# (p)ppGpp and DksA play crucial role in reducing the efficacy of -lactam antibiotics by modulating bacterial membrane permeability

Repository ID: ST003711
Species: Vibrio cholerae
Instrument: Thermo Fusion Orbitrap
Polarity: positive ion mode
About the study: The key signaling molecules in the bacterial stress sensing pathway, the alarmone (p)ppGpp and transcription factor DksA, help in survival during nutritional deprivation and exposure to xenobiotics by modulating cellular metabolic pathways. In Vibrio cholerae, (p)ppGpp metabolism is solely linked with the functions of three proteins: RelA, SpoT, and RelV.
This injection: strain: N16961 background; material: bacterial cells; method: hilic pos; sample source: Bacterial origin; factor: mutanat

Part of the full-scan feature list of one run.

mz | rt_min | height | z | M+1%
298.097 | 4.55 | 8.9e3 | - | -
269.099 | 4.55 | 8.4e3 | - | -
116.053 | 4.55 | 7.9e3 | - | -
320.182 | 4.55 | 7.8e3 | - | -
633.711 | 4.55 | 6.4e3 | - | -
615.740 | 4.55 | 6.3e3 | - | -
532.440 | 4.55 | 6.2e3 | - | -
358.095 | 4.55 | 5.3e3 | - | -
258.037 | 4.55 | 5.3e3 | - | -
394.347 | 4.55 | 5.2e3 | - | -
219.134 | 4.58 | 3.6e4 | - | -
337.853 | 4.58 | 1.8e4 | - | -
279.894 | 4.58 | 1.8e4 | - | -
226.024 | 4.58 | 1.7e4 | - | -
353.827 | 4.58 | 1.5e4 | - | -
355.824 | 4.58 | 1.4e4 | - | -
339.850 | 4.58 | 1.4e4 | - | -
281.892 | 4.58 | 1.2e4 | - | -
429.757 | 4.58 | 1.2e4 | - | -
378.102 | 4.58 | 1.1e4 | - | -
481.851 | 4.58 | 1.1e4 | - | -
263.920 | 4.58 | 1.1e4 | - | -
205.962 | 4.58 | 1.0e4 | - | -
427.759 | 4.58 | 1.0e4 | - | -
245.150 | 4.58 | 1.0e4 | - | -
334.161 | 4.58 | 1.0e4 | - | -
131.049 | 4.58 | 9.4e3 | - | -
839.289 | 4.58 | 9.2e3 | - | -
175.002 | 4.58 | 9.0e3 | - | -
411.785 | 4.58 | 7.7e3 | - | -
413.783 | 4.58 | 7.6e3 | - | -
487.715 | 4.58 | 7.2e3 | - | -
323.299 | 4.58 | 6.9e3 | - | -
98.919 | 4.58 | 6.6e3 | - | -
243.996 | 4.58 | 6.0e3 | - | -
482.405 | 4.58 | 5.4e3 | - | -
333.986 | 4.61 | 3.1e4 | - | -
282.181 | 4.61 | 2.0e4 | - | -
409.916 | 4.61 | 1.8e4 | - | -
364.066 | 4.61 | 1.4e4 | - | -
